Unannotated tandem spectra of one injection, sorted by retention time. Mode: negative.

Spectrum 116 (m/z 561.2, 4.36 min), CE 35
361.8: 10000

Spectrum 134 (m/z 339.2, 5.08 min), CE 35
146.6: 300
183.1: 614
184.2: 392
190.9: 2607
192.9: 1490
248.9: 2363
250.6: 402
252.1: 340
294.1: 667
294.8: 10000
295.8: 989
311.0: 445
320.8: 1232
321.9: 685
338.9: 396

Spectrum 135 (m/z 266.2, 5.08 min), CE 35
168.1: 700
219.0: 1192
220.0: 4646
221.8: 6387
222.7: 789
225.0: 519
236.8: 368
247.1: 1675
247.9: 10000
248.8: 7075
253.0: 449
265.8: 1207

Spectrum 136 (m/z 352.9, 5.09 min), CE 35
190.9: 534
218.8: 554
262.9: 10000
264.9: 1126
309.0: 943
322.7: 301
334.8: 2563
352.9: 343

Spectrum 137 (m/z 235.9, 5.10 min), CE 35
98.1: 393
101.9: 440
145.9: 10000
191.9: 3413
217.9: 2478

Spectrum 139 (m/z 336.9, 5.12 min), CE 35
146.8: 1293
190.9: 10000
262.8: 634
292.9: 6304

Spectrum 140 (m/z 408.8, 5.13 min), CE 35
334.8: 699
364.8: 10000

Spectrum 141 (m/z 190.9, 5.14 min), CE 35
146.9: 10000

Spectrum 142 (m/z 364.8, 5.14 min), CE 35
320.8: 1335
334.9: 10000
352.8: 2406

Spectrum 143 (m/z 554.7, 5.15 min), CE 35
364.7: 399
408.9: 1860
464.8: 462
480.0: 1171
480.7: 10000
492.8: 411
498.0: 542
498.7: 1605
508.8: 537

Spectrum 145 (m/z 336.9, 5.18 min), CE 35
146.9: 1238
191.0: 10000
263.0: 826
292.8: 7300
319.0: 424

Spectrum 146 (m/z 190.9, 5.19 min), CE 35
146.8: 10000

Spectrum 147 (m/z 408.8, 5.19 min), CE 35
320.9: 328
334.9: 2052
362.7: 1021
364.8: 10000
390.6: 894
394.2: 1133

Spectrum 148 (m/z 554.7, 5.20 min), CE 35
364.9: 936
408.9: 4062
419.7: 1740
420.9: 767
463.6: 1986
464.9: 6196
479.8: 2391
480.9: 7017
508.9: 10000
509.9: 1208
515.0: 1625
523.0: 995
524.7: 766
531.5: 8057
537.1: 2935

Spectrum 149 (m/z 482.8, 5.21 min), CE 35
335.1: 839
336.9: 1465
377.9: 562
392.9: 3425
393.7: 2408
394.9: 815
411.1: 461
420.9: 2427
436.3: 10000
437.0: 3770
438.9: 2515
440.0: 737
459.5: 3452
464.8: 2161
469.0: 6431
473.6: 8320
475.4: 463
480.5: 1114
482.8: 4734

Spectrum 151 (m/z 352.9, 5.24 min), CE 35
190.9: 688
218.9: 1418
262.8: 10000
265.0: 936
308.9: 1770
335.0: 648

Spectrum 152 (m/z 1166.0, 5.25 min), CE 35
905.7: 2029
906.5: 1254
1006.1: 10000

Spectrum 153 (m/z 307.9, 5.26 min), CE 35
175.2: 510
217.9: 493
219.8: 349
245.6: 466
261.9: 889
263.9: 10000
289.8: 372

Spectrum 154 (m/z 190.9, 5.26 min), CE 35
146.9: 10000

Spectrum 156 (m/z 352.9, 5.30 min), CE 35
147.0: 315
191.0: 380
219.0: 378
262.9: 10000
264.8: 441
306.8: 340
308.9: 1310
335.1: 582

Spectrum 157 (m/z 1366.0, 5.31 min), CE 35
743.9: 10000
854.6: 5747
1339.0: 9380

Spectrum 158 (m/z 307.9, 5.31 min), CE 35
216.0: 380
219.8: 503
245.6: 354
261.1: 310
263.8: 10000
289.9: 581

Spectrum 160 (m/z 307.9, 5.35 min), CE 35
217.8: 896
220.0: 304
261.2: 455
261.9: 1461
263.8: 10000
280.4: 312
287.0: 1211

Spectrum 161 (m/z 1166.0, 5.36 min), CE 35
1006.2: 10000

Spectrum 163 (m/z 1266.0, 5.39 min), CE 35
1006.0: 2380
1105.9: 10000
1165.7: 707

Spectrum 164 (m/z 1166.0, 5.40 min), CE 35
906.2: 1055
1006.0: 10000
1075.5: 461

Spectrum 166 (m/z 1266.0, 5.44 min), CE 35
1006.1: 2715
1073.1: 1002
1106.0: 10000

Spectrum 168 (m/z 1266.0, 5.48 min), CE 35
1006.2: 1538
1011.8: 1694
1106.0: 10000
1134.5: 1118

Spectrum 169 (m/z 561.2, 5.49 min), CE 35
396.9: 2632
414.8: 1448
443.1: 607
455.6: 1971
470.8: 2426
473.0: 2078
473.9: 1039
486.8: 2170
487.7: 3879
498.0: 1091
514.9: 3843
515.7: 8467
517.8: 2891
524.5: 2517
530.2: 10000
537.8: 1558
538.9: 2008
542.2: 1261
542.9: 7627

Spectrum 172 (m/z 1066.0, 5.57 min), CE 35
806.2: 304
906.1: 10000
959.2: 1074
1022.3: 1279

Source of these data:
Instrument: LTQ-FT (Thermo Fisher Scientific)
Sample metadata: blank injection
Data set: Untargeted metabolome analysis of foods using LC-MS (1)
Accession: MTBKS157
